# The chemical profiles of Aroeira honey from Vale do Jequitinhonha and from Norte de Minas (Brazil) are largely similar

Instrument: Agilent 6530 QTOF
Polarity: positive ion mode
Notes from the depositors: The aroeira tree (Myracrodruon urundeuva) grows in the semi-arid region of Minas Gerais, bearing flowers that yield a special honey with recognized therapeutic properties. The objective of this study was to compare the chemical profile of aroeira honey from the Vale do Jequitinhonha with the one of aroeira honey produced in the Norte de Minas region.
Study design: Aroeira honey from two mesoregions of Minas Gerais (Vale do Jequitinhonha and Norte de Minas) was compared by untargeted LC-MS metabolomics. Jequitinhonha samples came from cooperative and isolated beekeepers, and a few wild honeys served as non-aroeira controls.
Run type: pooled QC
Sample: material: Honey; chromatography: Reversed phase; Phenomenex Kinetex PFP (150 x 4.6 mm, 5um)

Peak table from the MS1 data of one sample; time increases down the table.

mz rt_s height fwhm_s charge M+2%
244.046 563 1.8e3 3 - -
418.243 563 1.8e3 3 - -
365.110 563 1.5e3 6 - -
207.032 563 1.5e3 34 - -
119.087 563 1.4e3 4 - -
177.995 563 1.4e3 2 - -
313.120 563 1.4e3 17 - -
229.098 563 1.2e3 5 - -
467.141 563 1.1e3 4 - -
207.138 564 3.3e3 4 - -
204.011 564 2.5e3 5 - -
123.081 564 2.5e3 7 - -
153.028 564 1.9e3 7 - -
399.127 564 1.8e3 29 - -
305.156 564 1.7e3 8 - -
114.067 564 1.6e3 10 - -
275.995 564 1.5e3 3 - -
403.157 564 1.4e3 7 - -
427.040 564 1.1e3 3 - -
471.154 564 1.1e3 4 - -
430.149 564 1.1e3 10 - -
265.004 564 4.4e3 6 - -
399.042 564 4.2e3 4 1 -
249.026 564 3.0e3 5 - -
316.976 564 2.0e3 4 - -
300.994 564 2.0e3 3 - -
147.984 564 2.0e3 5 - -
385.052 564 1.9e3 4 - -
351.133 564 1.9e3 6 - -
343.134 564 1.9e3 7 - -
189.127 564 1.4e3 5 - -
317.158 564 1.3e3 6 - -
175.009 564 1.3e3 6 - -
383.062 564 1.2e3 4 - -
105.046 564 1.1e3 6 - -
375.165 564 1.1e3 3 - -
338.952 564 1.0e3 4 - -
371.168 565 3.0e3 4 - -
251.016 565 2.8e3 5 - -
315.155 565 2.3e3 15 - -
163.978 565 1.8e3 4 - -
257.130 565 1.4e3 13 - -
365.105 565 1.4e3 7 - -
310.126 565 1.2e3 15 - -
201.123 565 1.1e3 28 - -
260.023 565 1.1e3 6 - -
111.044 565 1.1e3 8 - -
463.172 565 2.3e3 17 - -
371.227 565 2.1e3 4 - -
123.044 565 1.7e3 5 - -
226.016 565 1.4e3 5 - -
445.156 565 1.1e3 9 - -
388.253 566 1.6e3 4 - -
137.061 566 1.5e3 6 - -
334.109 566 3.1e3 17 - -
203.053 566 3.0e3 104 - -
385.082 566 1.2e3 3 - -
242.120 566 1.1e3 4 - -
113.963 567 1.9e3 7 - -
274.098 567 1.8e3 3 - -
183.093 567 1.6e3 7 - -
393.298 567 1.2e3 15 - -
270.088 567 2.0e3 3 - -
290.104 567 1.5e3 5 - -
109.076 567 1.3e3 2 - -
485.163 567 1.3e3 8 - -
176.071 568 2.6e3 5 - -
152.903 568 1.7e3 6 - -
339.085 568 1.4e3 5 - -
338.342 568 1.1e3 16 - -
303.136 569 2.3e3 15 - -
292.167 569 1.2e3 3 - -
240.943 569 3.2e3 123 - -
150.113 569 2.2e3 37 - -
141.002 569 1.5e3 36 - -
148.039 569 1.2e3 9 - -
118.068 569 1.1e3 5 - -
122.067 569 1.1e3 9 - -
185.107 570 3.7e3 5 - -
245.135 570 1.5e3 10 - -
335.155 570 1.3e3 4 - -
166.084 570 1.3e3 3 - -
158.061 570 2.0e3 5 - -
411.155 571 1.9e3 4 - -
407.188 571 1.9e3 4 1 -
373.158 571 1.8e3 4 - -
209.115 571 1.4e3 4 - -
244.940 572 1.9e3 4 - -
242.153 572 1.4e3 6 - -
337.090 572 3.3e3 7 - -
188.071 572 2.9e3 4 - -
217.102 572 1.7e3 4 - -
233.131 572 1.3e3 7 - -
149.096 572 1.2e3 7 - -
127.039 573 1.5e3 11 - -
274.118 573 4.0e3 3 - -
128.071 573 2.5e3 6 - -
120.046 573 1.5e3 6 - -
313.121 573 1.4e3 3 - -
153.137 573 1.2e3 25 - -
